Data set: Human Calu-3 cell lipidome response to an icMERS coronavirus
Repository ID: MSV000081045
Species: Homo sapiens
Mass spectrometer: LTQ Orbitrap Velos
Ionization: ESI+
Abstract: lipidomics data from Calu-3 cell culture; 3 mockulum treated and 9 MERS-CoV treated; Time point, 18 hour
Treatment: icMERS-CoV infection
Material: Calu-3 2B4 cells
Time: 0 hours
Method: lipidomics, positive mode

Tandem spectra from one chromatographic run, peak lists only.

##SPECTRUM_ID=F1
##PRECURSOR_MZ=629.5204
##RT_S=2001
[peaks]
363.3338  47
475.5156  149
476.5068  199
501.5072  31
517.5679  119
518.4926  999
558.6077  32
615.5999  33

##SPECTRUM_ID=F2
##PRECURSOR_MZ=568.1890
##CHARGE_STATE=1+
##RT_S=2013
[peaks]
355.1306  30
371.0867  431
507.4532  125
508.4002  44
510.4410  41
519.1160  999
549.6308  74
550.5839  134
551.5120  111

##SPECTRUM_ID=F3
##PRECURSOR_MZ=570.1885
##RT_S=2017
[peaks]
295.0978  47
371.2125  169
372.1610  43
373.1417  196
465.3235  51
509.3610  263
510.2922  46
511.0376  43
512.1042  83
513.2582  78
514.4033  46
520.2678  120
521.2111  999
527.2350  120
551.4626  136
552.4494  397
553.4509  278
562.1049  110

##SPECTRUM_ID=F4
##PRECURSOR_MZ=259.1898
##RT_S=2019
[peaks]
108.9991  35
129.0420  231
135.1541  52
145.0583  44
147.0366  999
147.8707  50
149.0316  45
151.0914  40
173.1254  34
177.1888  32
189.1768  70
199.0304  118
201.1163  78
203.1822  96
213.1074  44
217.0911  147
241.1197  590
241.9961  266

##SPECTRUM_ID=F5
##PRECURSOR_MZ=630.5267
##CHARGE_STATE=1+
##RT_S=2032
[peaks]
352.8694  7
363.2709  6
364.2790  10
431.3332  7
432.3389  23
433.3438  11
454.9736  30
475.3966  23
476.4052  54
477.4081  26
517.3993  6
518.4035  123
519.4066  136
544.4638  8
545.4669  9
558.4840  7
616.5123  11
630.5289  999

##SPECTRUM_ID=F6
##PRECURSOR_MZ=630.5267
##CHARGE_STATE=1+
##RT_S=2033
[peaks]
364.3928  32
475.4436  75
476.4339  173
477.4628  115
518.4836  647
519.4728  999
520.4959  106
545.5665  47
613.5454  40

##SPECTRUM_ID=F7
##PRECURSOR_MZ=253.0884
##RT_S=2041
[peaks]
108.9265  335
116.9679  194
126.9371  161
132.9629  97
138.1271  176
150.9570  142
168.9840  999
178.1586  173
193.0027  155
195.0354  363
196.1695  837
196.9806  94
200.9787  91
207.2111  157
211.0296  132
229.9233  259
236.2014  210
239.9197  249

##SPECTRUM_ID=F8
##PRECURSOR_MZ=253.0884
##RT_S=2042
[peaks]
59.0328  209
95.0571  65
109.0795  54
123.0592  166
137.0869  77
138.0348  78
151.0463  94
168.9965  72
178.0888  59
183.1264  77
193.0320  473
194.9318  582
196.0872  249
207.2115  50
211.0513  708
217.1254  279
235.1431  999
236.1500  106

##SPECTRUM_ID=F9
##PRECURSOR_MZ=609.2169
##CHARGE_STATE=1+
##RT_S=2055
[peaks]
184.0072  134
355.1355  424
427.2072  98
515.4617  120
520.5722  89
524.1340  174
549.3471  509
550.5167  109
551.4980  286
552.3750  107
553.5104  151
565.2493  132
573.5562  122
574.5204  113
587.3893  91
590.5056  288
591.5228  999
592.4937  333

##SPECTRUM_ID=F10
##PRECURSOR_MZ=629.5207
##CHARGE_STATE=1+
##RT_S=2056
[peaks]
363.2743  18
431.3372  187
452.9754  12
461.3350  24
475.3994  79
487.3994  26
517.3978  357
543.4620  73
614.4998  15
629.5225  999

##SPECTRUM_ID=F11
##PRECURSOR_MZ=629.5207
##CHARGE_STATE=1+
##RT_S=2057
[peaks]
364.2678  38
431.3518  221
461.3376  50
475.4624  82
487.3997  78
517.4159  999
518.4303  52
543.4601  163

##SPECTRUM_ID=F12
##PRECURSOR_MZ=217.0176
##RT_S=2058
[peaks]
107.0550  39
111.0839  99
114.1226  50
115.0664  95
129.0203  148
155.1022  579
155.8372  108
157.0669  999
158.1030  179
158.8061  88
161.1058  147
173.1869  799
175.0811  308
176.0341  546
189.1950  45
194.0391  60
199.0933  970
199.7654  47

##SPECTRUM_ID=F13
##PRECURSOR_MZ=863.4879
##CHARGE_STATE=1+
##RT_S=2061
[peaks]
111.0439  69
129.0544  44
203.0528  33
265.0080  55
281.1718  45
283.0188  538
417.1649  52
443.2523  125
509.2020  54
603.4592  999
621.4692  122
863.4813  69

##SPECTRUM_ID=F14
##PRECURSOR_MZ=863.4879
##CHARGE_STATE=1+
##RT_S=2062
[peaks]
443.2980  35
603.5591  999
604.5575  122
605.4117  33
621.5511  140
845.6671  36

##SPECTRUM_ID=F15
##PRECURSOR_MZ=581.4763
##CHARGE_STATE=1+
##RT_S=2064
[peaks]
185.0101  168
469.3453  999
470.3584  123
545.4028  35
563.5292  151
564.4616  47

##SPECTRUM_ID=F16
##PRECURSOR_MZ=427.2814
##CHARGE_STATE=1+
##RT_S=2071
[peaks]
111.0066  88
128.9090  143
183.1381  84
185.1328  124
211.2216  160
269.2402  999
287.2470  271
301.1013  133
315.2946  216
329.3018  138
353.2097  106
367.2376  243
368.2040  101
371.3333  96
385.2398  146
409.4070  752
410.3242  246
418.6617  96

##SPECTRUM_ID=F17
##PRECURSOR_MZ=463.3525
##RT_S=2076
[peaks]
151.0949  36
193.1160  70
289.2207  32
293.2033  40
347.4161  36
363.0310  39
375.1742  59
389.4478  33
403.3263  199
405.3642  82
417.4029  58
421.3087  37
427.5090  114
435.4839  59
445.3712  999
446.3162  245
454.9897  39
463.3483  554

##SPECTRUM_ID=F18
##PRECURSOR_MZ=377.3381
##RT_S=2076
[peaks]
95.0856  7
109.1013  11
121.1018  7
123.1170  10
128.9531  10
137.1333  7
155.8800  5
163.8052  5
273.1282  6
308.9583  6
359.3369  7
377.3390  999

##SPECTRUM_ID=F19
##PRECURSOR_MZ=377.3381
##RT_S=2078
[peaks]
123.0633  93
151.1142  65
191.2151  72
209.1953  69
219.1890  61
237.2649  100
279.2868  60
291.9097  58
293.3095  109
317.3643  153
319.3678  373
320.3166  73
327.3597  49
331.4114  94
341.3538  212
349.4040  49
359.3650  999
360.3099  222

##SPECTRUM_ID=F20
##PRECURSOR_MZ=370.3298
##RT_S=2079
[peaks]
83.1142  32
95.0619  34
97.0567  56
109.0653  58
122.0570  42
135.0449  51
194.9480  149
197.1846  41
269.0430  46
287.1310  33
294.9526  64
311.3067  100
323.2764  127
328.9879  533
334.3026  168
335.3239  59
352.3363  999
353.1631  218

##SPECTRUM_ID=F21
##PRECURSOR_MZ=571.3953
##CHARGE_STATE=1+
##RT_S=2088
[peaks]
203.0616  158
431.3427  147
459.4975  125
487.1041  281
507.5299  146
511.3628  207
512.1870  122
513.5557  375
515.5096  519
527.2979  245
528.4463  208
529.4861  123
535.4980  150
536.4561  123
553.3782  999
554.5023  684
562.9520  512
563.5963  462

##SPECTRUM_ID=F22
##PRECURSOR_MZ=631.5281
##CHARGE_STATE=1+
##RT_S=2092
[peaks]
364.2790  19
431.3369  72
432.3398  166
433.3424  60
454.9749  16
462.3374  24
475.3986  44
476.4024  129
477.4061  41
488.4027  22
517.3976  73
518.4005  335
519.4030  175
544.4647  73
545.4673  41
558.4803  24
615.5018  20
631.5287  999

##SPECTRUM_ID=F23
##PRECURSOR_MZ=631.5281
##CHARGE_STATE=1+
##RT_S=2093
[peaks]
431.4252  86
432.3972  195
433.3768  77
462.3817  43
475.4818  31
476.4480  77
488.4491  75
489.4728  33
517.5350  251
518.4551  999
519.3934  474
544.4945  140
545.4966  79

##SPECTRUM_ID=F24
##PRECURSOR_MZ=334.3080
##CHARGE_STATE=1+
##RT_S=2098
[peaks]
109.1035  94
119.0844  71
157.0563  104
164.1454  92
166.1422  68
186.1656  56
202.2453  69
205.9850  124
243.2386  71
248.0367  55
260.2738  69
274.1905  82
277.2596  65
278.3374  59
292.2603  85
306.2955  110
316.3882  999
317.2186  97

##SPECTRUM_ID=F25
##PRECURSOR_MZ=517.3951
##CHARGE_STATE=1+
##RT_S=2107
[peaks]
362.3192  74
363.3378  69
364.3399  224
390.3725  51
430.4811  33
431.4142  999
461.4103  218
487.4887  410
499.4642  72

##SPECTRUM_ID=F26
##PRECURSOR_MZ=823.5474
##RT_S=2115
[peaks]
184.0575  256
397.1787  105
468.4416  135
519.4643  107
539.9885  150
550.6268  177
629.8203  240
679.5435  156
725.5914  419
738.4870  295
763.3152  223
764.6125  262
780.6486  156
801.2914  126
801.9438  102
805.4172  999
806.3168  383
814.9364  216

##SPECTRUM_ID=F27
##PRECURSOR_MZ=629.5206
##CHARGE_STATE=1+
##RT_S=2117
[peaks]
363.2745  24
364.2804  19
431.3371  234
432.3403  132
461.3353  30
462.3375  21
475.3992  102
476.4024  63
487.3992  32
488.4034  22
517.3980  406
518.4003  319
543.4625  74
544.4650  72
557.4768  19
614.4993  18
615.5031  18
629.5230  999

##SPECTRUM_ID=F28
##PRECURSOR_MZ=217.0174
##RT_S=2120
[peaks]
111.0618  82
115.0727  72
129.0064  40
155.0938  727
157.0826  999
158.0179  102
161.1734  63
173.1037  641
174.9916  191
175.9485  321
189.1612  111
199.0728  746

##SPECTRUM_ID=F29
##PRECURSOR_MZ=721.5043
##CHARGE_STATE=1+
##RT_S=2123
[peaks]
99.9841  44
117.0698  53
139.0985  55
184.0732  999
185.0780  76
186.0167  50
222.7887  50
304.1220  46
386.9561  47
476.0504  59
480.4003  47
543.6360  46
622.5076  51
655.0836  51
661.8856  49

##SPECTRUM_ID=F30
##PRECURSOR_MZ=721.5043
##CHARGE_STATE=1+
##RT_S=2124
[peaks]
184.0806  889
462.3948  400
479.3406  369
489.4092  318
597.5383  310
606.6489  681
637.1306  499
640.0703  278
661.4836  864
662.4680  315
663.6959  418
665.7075  345
677.5134  544
702.8931  552
703.7495  999
704.6997  998
705.4842  791
712.8290  592

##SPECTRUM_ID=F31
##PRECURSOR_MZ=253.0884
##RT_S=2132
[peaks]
59.0492  244
123.0418  99
125.0851  72
138.1113  89
141.1069  61
151.0993  93
153.0447  52
168.9997  137
171.0882  55
177.1249  101
178.1722  52
193.0894  427
194.9777  691
196.1172  214
207.2032  64
210.9548  704
235.1430  999
236.2265  195

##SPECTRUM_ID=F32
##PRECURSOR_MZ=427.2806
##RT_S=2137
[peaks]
129.0097  154
183.1475  185
185.0088  81
203.0911  74
267.2384  377
268.2887  106
269.2283  978
287.1509  305
295.1748  80
297.1243  83
301.1525  102
315.1964  451
327.3215  73
367.3013  126
369.2614  139
371.2587  138
409.4280  999
410.4001  343

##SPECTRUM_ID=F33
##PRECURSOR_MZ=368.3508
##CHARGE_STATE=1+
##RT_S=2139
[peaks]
95.0852  32
97.1005  19
98.0598  42
99.0437  95
106.0860  22
109.1011  45
111.1169  26
112.1121  27
123.1167  33
128.9531  19
206.9786  21
270.3153  344
308.2923  18
322.3468  217
323.3312  114
340.3578  112
350.3415  305
368.3549  999

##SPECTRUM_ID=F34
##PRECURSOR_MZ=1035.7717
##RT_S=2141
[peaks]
353.3374  139
736.9979  132
750.3784  137
896.1641  137
936.7303  169
946.7534  177
949.6193  210
950.9075  375
953.4080  148
955.1168  184
975.3688  237
976.3900  376
984.2944  131
997.9853  177
1000.0079  145
1004.7081  156
1009.9063  168
1017.9735  999

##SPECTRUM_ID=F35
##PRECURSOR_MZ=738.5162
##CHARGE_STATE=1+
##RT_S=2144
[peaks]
184.0733  999
185.0769  255
186.0777  111

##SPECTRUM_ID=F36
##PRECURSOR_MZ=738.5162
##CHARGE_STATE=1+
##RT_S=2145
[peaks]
184.0091  999
184.9821  315
185.9872  121
498.3073  35
597.6329  32
680.6298  30
720.4178  54
721.4877  43

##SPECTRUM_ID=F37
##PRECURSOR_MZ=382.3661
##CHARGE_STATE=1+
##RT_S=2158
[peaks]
109.1010  30
113.0596  31
123.1168  46
282.3158  339
298.3106  46
322.3467  999
323.3308  363
340.3560  55
352.3610  51
354.3705  75
364.3573  260
382.3716  852

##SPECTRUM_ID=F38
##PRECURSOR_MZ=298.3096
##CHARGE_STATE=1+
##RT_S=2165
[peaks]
182.1474  72
194.1475  54
219.0888  41
220.1746  49
223.1087  70
225.1855  36
226.2707  42
238.1376  115
239.2198  155
240.1655  73
245.1473  129
255.1164  65
256.0284  105
262.3053  65
263.2161  350
270.2230  37
280.2353  999
281.2686  651

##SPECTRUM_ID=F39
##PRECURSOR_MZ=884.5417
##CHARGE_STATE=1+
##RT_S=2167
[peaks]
624.6451  491
685.6990  199
716.5882  312
741.2440  225
758.6337  195
765.6635  294
781.6082  200
783.6358  206
787.7820  187
797.6428  999
799.5569  211
824.8577  279
825.6487  441
840.7192  190
852.4745  291
862.8429  275
866.5328  792
867.3240  237

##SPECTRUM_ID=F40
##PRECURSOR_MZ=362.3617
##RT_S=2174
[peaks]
95.0580  78
177.2239  110
217.2163  59
247.2396  61
250.2345  60
251.2854  100
270.3134  66
281.0018  200
289.3232  154
302.2457  104
305.3058  69
307.2563  73
313.3767  208
319.1716  97
320.3830  71
335.3160  77
344.3236  427
345.3213  999

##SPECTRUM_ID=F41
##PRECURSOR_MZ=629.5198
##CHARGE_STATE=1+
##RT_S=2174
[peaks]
140.1068  71
350.8702  87
363.2739  167
368.8807  56
388.2827  66
431.3364  837
452.9741  134
453.9739  40
461.3349  76
475.3986  471
487.3989  84
500.4041  51
517.3969  607
543.4616  215
556.4731  35
557.4777  46
614.5040  35
629.5214  999

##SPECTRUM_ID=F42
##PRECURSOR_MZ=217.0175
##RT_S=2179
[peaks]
111.0861  44
114.9962  166
121.1035  41
155.0723  401
157.1188  999
158.1217  68
173.0408  604
175.0844  100
176.0079  462
189.0668  165
193.9712  33
199.0940  703

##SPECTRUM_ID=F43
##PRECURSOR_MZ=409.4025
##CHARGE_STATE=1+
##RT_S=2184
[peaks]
109.0800  77
111.1066  88
123.0335  109
139.0974  58
151.1159  158
165.0682  95
179.1910  86
191.1623  58
193.1781  79
207.0607  83
335.3594  69
349.1817  98
351.2733  60
353.2939  95
373.4486  225
391.4106  999
392.3660  118
409.3971  255

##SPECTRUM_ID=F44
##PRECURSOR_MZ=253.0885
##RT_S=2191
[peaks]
59.0661  230
97.1345  60
109.0470  55
125.0245  49
138.0445  86
151.0323  45
165.1540  62
168.9818  106
179.1077  103
192.9818  469
194.9970  590
196.2304  173
207.2517  125
210.9703  607
217.1838  273
225.1073  56
235.1670  999
236.1931  124

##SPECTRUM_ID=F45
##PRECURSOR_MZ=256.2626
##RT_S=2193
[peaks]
102.0058  91
126.0998  85
143.9952  92
168.1755  85
181.1321  89
195.2375  96
196.1072  254
197.1548  183
200.2369  102
201.1717  178
210.1974  220
211.1802  113
215.0441  205
220.2612  198
221.0787  253
238.2000  982
239.1428  999
256.2605  516

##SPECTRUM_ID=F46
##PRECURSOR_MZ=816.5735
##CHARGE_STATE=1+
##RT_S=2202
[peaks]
184.0277  203
341.3452  50
431.4250  58
432.3828  80
505.4915  52
631.7164  766
675.7138  91
676.7271  43
718.6735  44
742.7881  42
757.7375  41
758.7228  71
773.4856  43
780.7086  79
782.6519  251
798.6420  999
799.6586  349
816.5699  529

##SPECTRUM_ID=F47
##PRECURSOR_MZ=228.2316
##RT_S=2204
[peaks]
111.0252  48
112.9692  121
114.0603  43
155.0126  31
168.0400  163
169.0307  106
170.1193  180
171.1737  72
175.0325  59
183.9812  80
185.0490  94
186.1068  119
186.9736  46
192.1047  164
193.0866  169
199.1404  41
210.1727  999
211.0894  685

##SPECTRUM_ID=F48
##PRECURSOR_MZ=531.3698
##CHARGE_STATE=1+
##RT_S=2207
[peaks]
325.1576  94
379.3269  95
429.3719  123
443.2968  148
446.8138  95
471.4340  415
473.2662  548
475.4049  304
486.5836  363
487.4697  147
488.4185  242
489.8542  205
495.2223  217
496.3109  215
503.5656  90
512.8373  393
513.5758  999
514.4638  235

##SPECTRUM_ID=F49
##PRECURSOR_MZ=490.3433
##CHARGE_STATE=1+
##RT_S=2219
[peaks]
364.2421  102
375.3752  85
401.2319  85
402.0688  102
418.6992  111
420.0191  88
430.2661  175
431.2301  159
434.5151  123
444.4940  74
446.9846  83
454.1211  198
455.2413  168
471.7912  161
472.4791  853
473.4680  999
481.3405  202
481.9803  266

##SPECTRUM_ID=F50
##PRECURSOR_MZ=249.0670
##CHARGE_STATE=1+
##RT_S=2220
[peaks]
81.0642  92
123.0830  85
137.1324  95
151.1516  70
161.0592  191
163.1192  113
174.9938  307
176.0770  255
179.0960  129
189.2154  112
191.1216  150
193.1512  123
194.0410  73
203.1843  170
205.1583  77
207.1710  203
221.2546  188
231.1583  999

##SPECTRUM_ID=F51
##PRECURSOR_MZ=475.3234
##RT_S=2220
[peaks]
306.1333  32
307.1378  36
361.1929  101
362.1963  663
363.1989  999
418.2582  253
419.2618  893
475.3241  244

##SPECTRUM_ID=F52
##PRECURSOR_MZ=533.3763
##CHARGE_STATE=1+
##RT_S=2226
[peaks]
389.4109  52
393.3535  34
410.2000  38
448.0445  70
449.0332  34
450.9780  93
459.4583  136
473.4946  999
474.4250  256
475.5763  170
497.4913  34
498.4069  35
514.8719  49
515.5477  526
516.5353  158
524.9329  162

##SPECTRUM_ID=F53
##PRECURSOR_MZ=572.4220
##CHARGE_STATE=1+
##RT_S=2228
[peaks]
100.1118  999
361.1925  367
417.2552  202
473.3171  37

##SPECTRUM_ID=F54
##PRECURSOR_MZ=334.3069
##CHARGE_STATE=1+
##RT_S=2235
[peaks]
79.0754  108
119.0868  86
124.0639  181
125.1006  126
161.1171  145
178.0933  86
190.1798  145
194.0868  109
204.2483  94
205.2352  100
215.1764  131
234.1465  143
249.0251  129
274.3214  397
288.7151  168
302.1077  93
306.3354  195
316.3083  999

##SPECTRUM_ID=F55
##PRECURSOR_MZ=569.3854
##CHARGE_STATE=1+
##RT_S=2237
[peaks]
337.1104  78
439.3996  228
471.5673  80
479.6667  85
481.1262  79
495.4082  92
499.6095  77
509.5184  187
511.3763  150
513.5103  626
523.6554  126
533.5132  94
534.3971  72
537.5845  88
539.5154  95
551.3425  999
552.5608  246
560.8069  86

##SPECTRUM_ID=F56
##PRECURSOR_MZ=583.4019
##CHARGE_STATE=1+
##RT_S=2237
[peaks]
117.8840  67
128.9548  89
167.9798  228
176.8809  61
182.9213  65
253.9210  76
277.2782  69
348.8467  62
352.2917  73
426.3975  61
500.1054  61
521.2952  102
522.2998  999
524.6844  58
528.6060  65
530.4548  70
560.7772  56

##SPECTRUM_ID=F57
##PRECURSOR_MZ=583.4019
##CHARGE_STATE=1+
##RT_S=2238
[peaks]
211.1779  42
283.2478  47
397.4425  45
477.1298  48
481.3769  65
509.5679  43
511.5398  41
520.5981  40
521.4380  154
522.3702  999
523.4374  179
525.5786  55
538.5096  48
547.5974  59
551.5803  38
564.7214  99
565.6073  646
566.5372  140

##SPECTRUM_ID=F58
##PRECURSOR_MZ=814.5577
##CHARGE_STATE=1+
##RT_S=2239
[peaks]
183.9793  255
342.3727  332
431.3761  86
461.3732  57
594.4717  218
620.5972  87
629.6532  999
634.4786  302
714.6898  57
716.7348  65
754.3845  60
755.5370  120
778.6241  198
780.7191  238
784.0701  75
796.5815  928
797.7012  172
805.8427  52

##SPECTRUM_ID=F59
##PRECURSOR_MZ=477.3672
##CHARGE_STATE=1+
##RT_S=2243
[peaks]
123.0528  47
151.0385  62
154.9510  53
323.2531  45
363.1796  70
417.4136  172
418.6915  45
419.4335  98
420.2684  248
421.2432  620
431.4922  71
441.4684  75
442.3831  48
458.4794  49
459.4214  999
460.3079  342
468.5657  54
477.3738  557

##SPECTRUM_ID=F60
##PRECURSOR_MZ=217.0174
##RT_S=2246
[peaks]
101.0590  28
111.0439  201
114.0910  76
115.0500  23
127.0753  31
133.9735  21
155.0703  645
157.0966  39
173.0808  341
175.1119  25
175.9849  49
177.0085  78
187.0046  35
189.0914  51
189.1258  26
199.1005  25
217.0181  999

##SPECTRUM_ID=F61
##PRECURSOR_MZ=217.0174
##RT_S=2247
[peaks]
107.0533  51
111.0076  104
114.1114  63
115.0186  34
123.0062  45
133.1289  47
154.9910  555
157.0295  999
158.0185  114
161.0893  93
173.0562  535
175.1247  208
175.9056  298
189.1256  101
198.2316  45
199.1082  496

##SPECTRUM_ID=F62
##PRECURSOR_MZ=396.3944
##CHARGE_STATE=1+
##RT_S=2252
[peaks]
109.1315  43
123.1160  39
149.1106  37
191.2213  33
221.2749  46
267.3051  32
268.2114  37
295.1769  72
309.3551  63
310.7964  45
315.2952  43
322.2745  32
337.3936  83
338.4054  79
354.3870  77
360.3842  72
378.4408  999
379.3639  231

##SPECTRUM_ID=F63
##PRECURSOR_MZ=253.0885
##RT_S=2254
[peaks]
58.9891  315
109.0785  42
123.0623  76
139.1597  49
150.9657  62
153.0912  72
169.0520  68
174.9973  68
193.0748  384
194.9767  663
196.1050  230
197.1946  55
207.1615  117
211.0255  731
217.1896  184
225.1495  54
235.1531  999
236.2066  161

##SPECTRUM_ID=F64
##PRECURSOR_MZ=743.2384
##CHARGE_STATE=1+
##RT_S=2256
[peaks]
184.0660  153
285.2502  86
374.1642  56
405.2401  689
431.2890  591
433.2121  483
459.3137  999
618.6508  52
619.6946  68
632.1157  49
644.7585  50
672.7943  55
682.7560  175
683.6298  131
684.6370  138
686.3437  51
725.4109  317
726.6415  137

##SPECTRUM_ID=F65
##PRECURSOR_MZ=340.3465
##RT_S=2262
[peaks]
242.2497  32
256.2689  34
270.2336  39
304.3600  38
305.2957  460
322.3416  100
323.3236  999

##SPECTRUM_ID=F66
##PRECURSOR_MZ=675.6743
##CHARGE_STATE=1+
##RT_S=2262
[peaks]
95.0538  42
125.0001  42
128.9526  44
178.8892  32
184.0733  999
185.0774  205
186.0776  136
202.0796  37
288.7654  39
465.0994  42
610.9578  39
639.2316  41

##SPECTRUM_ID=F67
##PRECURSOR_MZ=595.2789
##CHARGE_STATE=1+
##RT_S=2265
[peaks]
239.1920  173
321.9603  305
340.3566  51
341.3874  61
455.2542  51
465.3590  92
495.3352  56
501.3981  60
510.2295  87
513.2132  80
534.8571  71
535.5406  162
537.1783  147
560.1962  50
564.4557  66
576.5173  239
577.5028  999
578.3027  796

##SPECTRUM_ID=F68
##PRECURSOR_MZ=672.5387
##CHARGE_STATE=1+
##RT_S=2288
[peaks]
363.2966  51
475.4347  521
476.4614  53
500.4960  40
501.4719  78
518.5388  36
560.4826  999
561.4347  37
612.5955  274
613.5591  67
657.5807  41

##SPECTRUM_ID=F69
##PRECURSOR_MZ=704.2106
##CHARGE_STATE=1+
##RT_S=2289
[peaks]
183.9467  999
222.9608  170
281.0185  166
355.1492  230
357.1140  240
371.1849  200
372.1734  305
373.1275  325
429.1576  331
430.1897  255
431.1935  412
445.1313  499
446.2941  222
447.1384  640
668.6100  197
669.2401  764
685.6155  623
686.6158  618

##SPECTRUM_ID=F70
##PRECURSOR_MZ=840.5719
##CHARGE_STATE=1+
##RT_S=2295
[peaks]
99.9494  43
131.9687  48
166.8657  47
184.0733  999
207.9982  437
211.2482  45
212.8269  44
249.0595  47
257.3035  48
262.2607  38
317.1404  58
331.3535  53
510.2087  109
633.5862  83
701.9044  51
706.8240  45
733.5164  53
785.2443  44

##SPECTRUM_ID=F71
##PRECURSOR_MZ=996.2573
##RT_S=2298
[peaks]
340.0403  136
621.5233  66
622.2617  999
640.2229  329
979.0629  56

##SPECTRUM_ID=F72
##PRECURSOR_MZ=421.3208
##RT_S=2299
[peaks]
71.0973  102
72.0836  82
85.0204  298
126.9867  546
128.0479  441
129.0595  134
149.9185  85
263.1619  81
275.1451  404
276.0963  612
277.0853  810
294.1344  147
295.1813  188
361.1698  90
363.2524  113
365.2822  78
403.3532  999
404.3473  217

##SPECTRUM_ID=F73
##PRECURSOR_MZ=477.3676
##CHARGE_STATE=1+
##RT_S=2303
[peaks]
151.0282  36
276.1090  42
389.4719  80
393.2079  63
396.1076  52
403.1864  54
417.3673  92
418.5120  49
419.2915  85
420.4016  56
421.3500  210
431.5144  67
432.7740  53
441.4434  89
445.4058  62
446.4950  46
459.4392  999
460.4010  352

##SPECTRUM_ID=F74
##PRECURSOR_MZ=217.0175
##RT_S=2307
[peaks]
121.0368  31
147.1438  32
149.0948  35
154.9905  683
157.0381  999
158.0564  39
173.0973  779
175.0903  150
176.0362  522
199.0666  494
